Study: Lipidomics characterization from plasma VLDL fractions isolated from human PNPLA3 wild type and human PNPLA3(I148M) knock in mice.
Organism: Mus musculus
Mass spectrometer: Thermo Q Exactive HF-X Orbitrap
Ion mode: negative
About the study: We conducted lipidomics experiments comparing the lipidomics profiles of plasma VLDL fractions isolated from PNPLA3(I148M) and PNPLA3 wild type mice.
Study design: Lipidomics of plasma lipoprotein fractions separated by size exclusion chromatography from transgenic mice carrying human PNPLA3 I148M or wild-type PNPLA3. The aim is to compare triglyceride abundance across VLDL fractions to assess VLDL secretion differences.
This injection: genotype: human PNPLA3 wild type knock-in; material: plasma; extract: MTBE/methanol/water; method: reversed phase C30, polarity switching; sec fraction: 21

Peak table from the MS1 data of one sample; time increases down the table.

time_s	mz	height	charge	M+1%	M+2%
794	457.1672	9.3e4	-	-	-
794	586.8384	9.2e4	-	-	-
794	480.9606	8.3e4	-	-	-
794	590.8325	6.2e4	-	-	-
795	550.8805	1.7e5	-	-	-
795	814.6010	1.5e5	1	38	-
795	770.9616	1.3e5	-	-	-
795	486.9523	1.1e5	-	-	-
795	472.9109	9.4e4	-	-	-
795	616.8705	9.2e4	-	-	-
795	216.1178	8.4e4	-	-	-
795	508.8687	7.9e4	-	-	-
795	548.9487	7.0e4	-	-	-
795	585.9095	6.0e4	-	-	-
796	343.1240	2.2e5	-	-	-
796	793.6307	1.7e5	-	-	-
796	624.8593	1.2e5	-	-	-
796	300.0816	1.1e5	-	-	-
796	490.8588	1.1e5	-	-	-
796	218.0780	1.0e5	-	-	-
796	576.8828	8.0e4	-	-	-
796	777.6357	7.9e4	-	-	-
796	356.9767	5.4e4	-	-	-
797	369.1032	1.8e5	-	-	-
797	538.9268	1.6e5	-	-	-
797	249.1172	1.0e5	-	-	-
797	427.9715	9.1e4	-	-	-
797	345.9832	5.1e4	-	-	-
798	247.7952	7.8e4	-	-	-
799	381.1509	6.6e4	-	-	-
800	746.5153	1.4e5	1	41	-
800	249.9639	1.3e5	-	-	-
800	299.9191	9.7e4	-	-	-
800	852.5769	7.9e4	-	-	-
800	358.8991	1.7e5	-	-	-
800	350.8681	1.4e5	-	-	-
800	552.9426	1.3e5	-	-	-
800	238.0079	1.2e5	-	-	-
800	329.1587	5.6e4	-	-	-
800	285.9093	5.0e4	-	-	-
801	303.9141	1.3e5	-	-	-
801	642.8073	1.0e5	-	-	-
801	248.8273	9.5e4	-	-	-
801	640.8106	8.6e4	-	-	-
801	301.5258	6.5e4	-	-	-
801	292.0902	5.0e4	-	-	-
802	756.9457	8.0e4	-	-	-
802	230.0975	6.2e4	-	-	-
803	386.1299	9.1e4	-	-	-
803	249.0143	8.8e4	-	-	-
803	413.0908	8.8e4	-	-	-
803	701.5852	7.9e4	-	-	-
803	397.3691	6.8e4	-	-	-
804	346.9974	6.8e4	-	-	-
805	200.9191	9.6e4	-	-	-
805	399.9600	6.2e4	-	-	-
805	854.5909	5.7e4	-	-	-
806	304.9144	9.9e4	-	-	-
806	362.9416	6.9e4	-	-	-
806	235.9192	6.3e4	-	-	-
807	249.9637	1.3e5	-	-	-
807	224.9139	1.3e5	-	-	-
807	453.4317	9.5e4	-	-	-
807	562.8743	5.6e4	-	-	-
807	758.9427	5.5e4	-	-	-
808	638.8124	5.2e4	-	-	-
808	467.4478	8.8e4	2	60	-
809	202.9178	7.0e4	-	-	-
810	248.7299	1.4e5	-	-	-
810	735.5827	8.5e4	-	-	-
810	237.0757	8.1e4	-	-	-
810	372.1274	8.0e4	-	-	-
810	313.0466	6.2e4	-	-	-
811	708.5475	1.5e5	-	-	-
811	777.5414	9.6e4	-	-	-
812	224.9112	1.3e5	-	-	-
812	250.1600	9.2e4	-	-	-
812	315.0820	7.8e4	-	-	-
812	249.0126	7.4e4	-	-	-
813	400.1085	7.0e4	-	-	-
813	658.8201	6.5e4	-	-	-
814	840.9466	7.5e4	-	-	-
815	358.0865	7.9e4	-	-	-
816	353.9548	1.0e5	-	-	-
817	278.1111	8.7e4	-	-	-
817	500.9064	6.4e4	-	-	-
818	411.3851	8.7e4	-	-	-
818	227.0280	7.7e4	-	-	-
818	311.1691	7.4e4	-	-	-
818	397.3689	5.9e4	-	-	-
819	362.8760	9.8e4	-	-	-
819	920.9527	6.4e4	-	-	-
820	239.9028	8.7e4	-	-	-
820	350.8674	8.7e4	-	-	-
820	719.5870	7.3e4	-	-	-
821	466.9448	5.2e4	-	-	-
823	362.9415	1.0e5	-	-	-
823	237.0757	8.5e4	-	-	-
823	731.6235	7.8e4	-	-	-
823	371.9020	6.6e4	-	-	-
824	248.7299	8.7e4	-	-	-
824	812.5833	6.5e4	-	-	-
824	590.8979	6.1e4	-	-	-
825	399.9602	6.8e4	-	-	-
825	247.7947	6.7e4	-	-	-
826	816.5769	1.1e5	-	-	-
826	248.8303	1.1e5	-	-	-
826	455.4115	8.8e4	-	-	-
826	218.0780	7.3e4	-	-	-
826	325.1845	7.2e4	-	-	-
826	202.9178	7.0e4	-	-	-
827	500.9069	6.9e4	-	-	-
827	245.9889	5.3e4	-	-	-
828	357.1529	6.5e4	-	-	-
829	756.9460	7.6e4	-	-	-
829	415.9246	6.4e4	-	-	-
829	301.5243	6.2e4	-	-	-
829	576.8820	5.4e4	-	-	-
829	534.9310	5.1e4	-	-	-
829	329.1583	4.9e4	-	-	-
830	249.1166	8.7e4	-	-	-
831	228.9053	9.9e4	-	-	-
832	372.1273	1.0e5	-	-	-
832	294.9538	1.0e5	-	-	-
832	280.0899	9.6e4	-	-	-
832	825.6349	7.7e4	-	-	-
832	757.6476	1.8e5	1	56	-
833	702.5085	9.1e4	-	-	-
833	278.1109	8.6e4	-	-	-
833	346.9974	7.7e4	-	-	-
833	552.9426	6.3e4	-	-	-
834	735.5825	7.4e4	-	-	-
834	239.9027	6.2e4	-	-	-
835	658.8200	6.5e4	-	-	-
835	481.4630	5.8e4	-	-	-
835	467.9479	4.9e4	-	-	-
836	472.9362	8.2e4	-	-	-
836	325.1843	8.0e4	-	-	-
836	250.1600	5.2e4	-	-	-
837	249.9639	1.2e5	-	-	-
837	304.9144	9.5e4	-	-	-
837	212.9872	5.8e4	-	-	-
838	642.8073	8.1e4	-	-	-
839	514.9213	5.5e4	-	-	-
839	590.8976	9.2e4	-	-	-
840	248.7301	1.3e5	-	-	-
840	231.0483	6.9e4	-	-	-
841	357.1526	5.9e4	-	-	-
841	371.9019	5.8e4	-	-	-
842	775.5976	1.4e5	-	-	-
842	414.1247	8.8e4	-	-	-
843	202.9178	8.0e4	-	-	-
843	689.5846	7.1e4	-	-	-
844	312.9111	1.5e5	-	-	-
844	350.8677	1.5e5	-	-	-
844	224.9104	1.4e5	-	-	-
844	362.8760	1.1e5	-	-	-
844	232.9319	9.5e4	-	-	-
844	311.1693	8.4e4	-	-	-
845	560.8763	2.1e5	-	-	-
845	315.0821	8.8e4	-	-	-
845	666.5106	7.8e4	-	-	-
845	229.1085	5.2e4	-	-	-
846	779.5656	1.9e5	-	-	-
846	249.2149	9.8e4	-	-	-
846	616.8700	7.4e4	-	-	-
846	458.8947	6.0e4	-	-	-
846	690.9560	5.4e4	-	-	-
847	248.9372	1.6e5	-	-	-
847	249.9639	1.5e5	-	-	-
847	413.0908	8.1e4	-	-	-
847	735.5824	8.0e4	-	-	-
847	770.9619	7.8e4	-	-	-
847	203.0600	5.5e4	-	-	-
848	814.6016	8.9e4	-	-	-
848	334.0263	5.2e4	-	-	-
848	224.9145	1.1e5	-	-	-
848	576.8824	8.9e4	-	-	-
848	386.1301	6.5e4	-	-	-
848	840.9462	6.5e4	-	-	-
849	237.0756	8.9e4	-	-	-
850	872.5649	1.5e5	1	64	-
850	294.9537	9.7e4	-	-	-
850	344.0908	7.3e4	-	-	-
851	218.0780	8.4e4	-	-	-
851	427.1566	7.0e4	-	-	-
851	940.5517	6.8e4	-	-	-
851	342.0533	5.9e4	-	-	-
852	229.0494	1.1e5	-	-	-
852	248.8272	1.1e5	-	-	-
852	652.8288	8.9e4	-	-	-
852	550.9453	8.8e4	-	-	-
853	243.0604	9.2e4	-	-	-
853	481.4637	8.3e4	-	-	-
853	756.9457	6.8e4	-	-	-
853	466.9451	6.7e4	-	-	-
853	329.1586	5.2e4	-	-	-
854	358.0871	7.8e4	-	-	-
854	216.1177	5.8e4	-	-	-
854	399.9601	5.7e4	-	-	-
855	534.9318	7.7e4	-	-	-
855	301.1149	6.1e4	-	-	-
855	736.5847	5.4e4	-	-	-
855	709.6474	8.6e4	-	-	-
855	229.1082	6.2e4	-	-	-
855	385.1345	5.0e4	-	-	-
856	350.8676	1.5e5	-	-	-
856	312.9113	1.3e5	-	-	-
856	248.8302	1.1e5	-	-	-
856	831.5968	1.0e5	-	-	-
856	472.9359	7.8e4	-	-	-
856	602.8545	5.8e4	-	-	-
857	498.7852	2.1e5	-	-	-
857	562.8749	1.2e5	-	-	-
857	258.9167	6.4e4	-	-	-
858	790.5405	1.9e5	1	52	-
858	249.9636	1.4e5	-	-	-
858	840.9474	7.6e4	-	-	-
859	202.9179	6.7e4	-	-	-
860	358.8994	1.9e5	-	-	-
860	304.9144	1.0e5	-	-	-
860	386.1301	8.3e4	-	-	-
860	290.1194	7.8e4	-	-	-
860	540.9241	5.6e4	-	-	-
861	701.5855	7.0e4	-	-	-
861	880.6084	5.8e4	-	-	-
861	556.8739	5.2e4	-	-	-
862	337.9064	1.5e5	-	-	-
862	453.4319	1.1e5	-	-	-
862	731.6233	6.3e4	-	-	-
863	456.8979	6.4e4	-	-	-
863	642.8074	6.2e4	-	-	-
864	922.5811	1.8e5	1	68	-
865	666.5104	8.7e4	-	-	-
865	610.8429	8.3e4	-	-	-
866	248.7306	8.1e4	-	-	-
866	514.9213	6.8e4	-	-	-
866	586.8388	5.8e4	-	-	-
867	484.9549	1.1e5	-	-	-
867	292.0899	6.1e4	-	-	-
868	396.8916	1.0e5	-	-	-
868	339.9046	7.6e4	-	-	-
868	649.5146	6.1e4	-	-	-
868	313.0465	6.0e4	-	-	-
869	216.1178	7.3e4	-	-	-
869	344.0910	6.4e4	-	-	-
869	393.9435	6.4e4	-	-	-
870	1044.8578	1.0e5	1	98	-
870	602.8547	8.5e4	-	-	-
870	362.9416	8.2e4	-	-	-
870	581.5274	8.0e4	-	-	-
870	455.4113	7.9e4	-	-	-
870	690.9553	6.3e4	-	-	-
870	762.6029	6.2e4	-	-	-
870	230.0975	5.4e4	-	-	-
870	1018.8417	1.7e5	-	-	-
870	482.9577	9.5e4	-	-	-
870	455.1517	9.1e4	-	-	-
870	1020.8392	8.7e4	-	-	-
870	756.9459	8.3e4	-	-	-
870	399.9603	7.0e4	-	-	-
870	212.9649	5.4e4	-	-	-
870	374.9073	5.1e4	-	-	-
871	560.8766	2.0e5	-	-	-
871	350.8677	1.0e5	-	-	-
871	814.6023	9.8e4	-	-	-
871	640.6259	9.0e4	-	-	-
871	357.1529	7.3e4	-	-	-
871	840.9462	6.6e4	-	-	-
872	249.1171	9.5e4	-	-	-
872	414.1249	8.6e4	-	-	-
872	500.9066	7.7e4	-	-	-
872	1025.8509	7.6e4	-	-	-
872	290.1195	7.5e4	-	-	-
872	793.6298	7.0e4	-	-	-
872	1110.8790	6.9e4	-	-	-
872	527.4673	6.1e4	-	-	-
872	636.8782	5.8e4	-	-	-
873	1019.8412	1.3e5	-	-	-
873	312.9113	1.1e5	-	-	-
873	466.9447	1.1e5	-	-	-
873	507.2077	9.9e4	-	-	-
873	552.9426	8.7e4	-	-	-
873	540.9242	7.5e4	-	-	-
873	480.9595	5.6e4	-	-	-
874	249.9639	2.1e5	-	-	-
874	248.9324	8.9e4	-	-	-
874	634.8815	7.7e4	-	-	-
874	353.9548	7.6e4	-	-	-
874	232.9319	7.5e4	-	-	-
874	1076.8895	6.4e4	-	-	-
874	259.9358	6.1e4	-	-	-
874	288.9364	5.8e4	-	-	-
874	250.9641	5.3e4	-	-	-
874	659.4676	5.0e4	-	-	-
875	652.8286	9.8e4	-	-	-
875	534.9321	8.9e4	-	-	-
876	562.8745	1.3e5	-	-	-
876	358.0863	7.5e4	-	-	-
878	331.1129	6.5e4	-	-	-
878	550.8808	1.0e5	-	-	-
878	616.8710	6.8e4	-	-	-
879	413.0906	9.6e4	-	-	-
879	610.8432	8.2e4	-	-	-
879	315.0820	7.9e4	-	-	-
879	966.5688	7.0e4	-	-	-
879	472.9362	6.3e4	-	-	-
879	457.1673	5.4e4	-	-	-
880	228.9054	2.2e5	-	-	-
880	898.5806	2.1e5	1	55	-
880	299.9191	1.3e5	-	-	-
880	236.9297	1.3e5	-	-	-
880	325.1846	9.9e4	-	-	-
880	239.9029	7.5e4	-	-	-
880	357.1529	7.2e4	-	-	-
880	245.9890	7.0e4	-	-	-
880	399.9601	6.6e4	-	-	-
880	399.1502	6.5e4	-	-	-
880	576.8829	6.2e4	-	-	-
880	427.1570	6.0e4	-	-	-
881	224.9083	1.1e5	-	-	-
881	300.0815	8.1e4	-	-	-
881	313.0467	6.4e4	-	-	-
881	542.8549	5.1e4	-	-	-
882	231.0485	8.6e4	-	-	-
883	658.8197	7.0e4	-	-	-
883	428.1009	4.9e4	-	-	-
884	350.8677	9.7e4	-	-	-
884	248.7304	9.1e4	-	-	-
884	642.8071	7.4e4	-	-	-
884	247.9836	6.5e4	-	-	-
885	248.8307	1.0e5	-	-	-
885	582.9091	1.0e5	-	-	-
885	247.7949	9.3e4	-	-	-
885	372.1272	8.3e4	-	-	-
885	358.0864	5.8e4	-	-	-
886	249.0098	1.8e5	-	-	-
886	386.1300	9.2e4	-	-	-
886	237.0756	7.2e4	-	-	-
886	209.1541	5.9e4	-	-	-
887	582.8824	8.2e4	-	-	-
887	231.1102	7.6e4	-	-	-
887	458.8948	6.0e4	-	-	-
887	227.0280	6.0e4	-	-	-
887	495.4788	5.5e4	-	-	-
888	219.0983	7.3e4	-	-	-
892	735.5825	9.7e4	-	-	-
892	353.9548	8.7e4	-	-	-
892	411.3850	7.0e4	-	-	-
892	471.9431	5.3e4	-	-	-
892	288.9361	5.1e4	-	-	-
892	731.6237	8.2e4	-	-	-
892	301.5268	5.4e4	-	-	-
893	248.7302	8.6e4	-	-	-
894	230.0975	5.0e4	-	-	-
896	248.9368	1.4e5	-	-	-
897	642.8083	6.4e4	-	-	-
898	616.8705	7.0e4	-	-	-
898	666.5105	5.1e4	-	-	-
899	346.9973	8.3e4	-	-	-
900	709.6466	7.3e4	-	-	-
900	372.1270	7.2e4	-	-	-
900	228.9053	8.5e4	-	-	-
901	610.8433	5.4e4	-	-	-
902	602.8539	6.6e4	-	-	-
902	634.8810	5.1e4	-	-	-
903	224.9079	1.4e5	-	-	-
903	550.8806	7.2e4	-	-	-
903	228.9817	4.9e4	-	-	-
904	325.1843	1.1e5	-	-	-
904	814.6017	1.1e5	-	-	-
904	362.9414	8.8e4	-	-	-
904	218.0781	8.7e4	-	-	-
904	455.4112	4.9e4	-	-	-
905	774.5444	1.2e5	-	-	-
906	249.0100	1.4e5	-	-	-
906	290.1195	8.8e4	-	-	-
906	652.8288	6.2e4	-	-	-
907	249.2143	1.0e5	-	-	-
907	280.0899	9.9e4	-	-	-
907	288.9363	7.0e4	-	-	-
907	329.1585	5.7e4	-	-	-
907	301.5257	5.7e4	-	-	-
907	229.1086	5.2e4	-	-	-
907	243.0604	1.0e5	-	-	-
908	300.0816	7.5e4	-	-	-
910	666.5097	5.6e4	-	-	-
911	560.8761	1.9e5	-	-	-
911	350.8675	1.1e5	-	-	-
911	688.9581	6.9e4	-	-	-
911	731.6230	6.6e4	-	-	-
912	562.8748	1.2e5	-	-	-
912	312.9112	1.1e5	-	-	-
912	247.7952	8.4e4	-	-	-
914	249.1166	9.9e4	-	-	-
915	209.1541	7.2e4	-	-	-
915	762.6020	5.0e4	-	-	-
916	536.8637	9.0e4	-	-	-
916	652.8285	7.5e4	-	-	-
916	355.0871	7.4e4	-	-	-
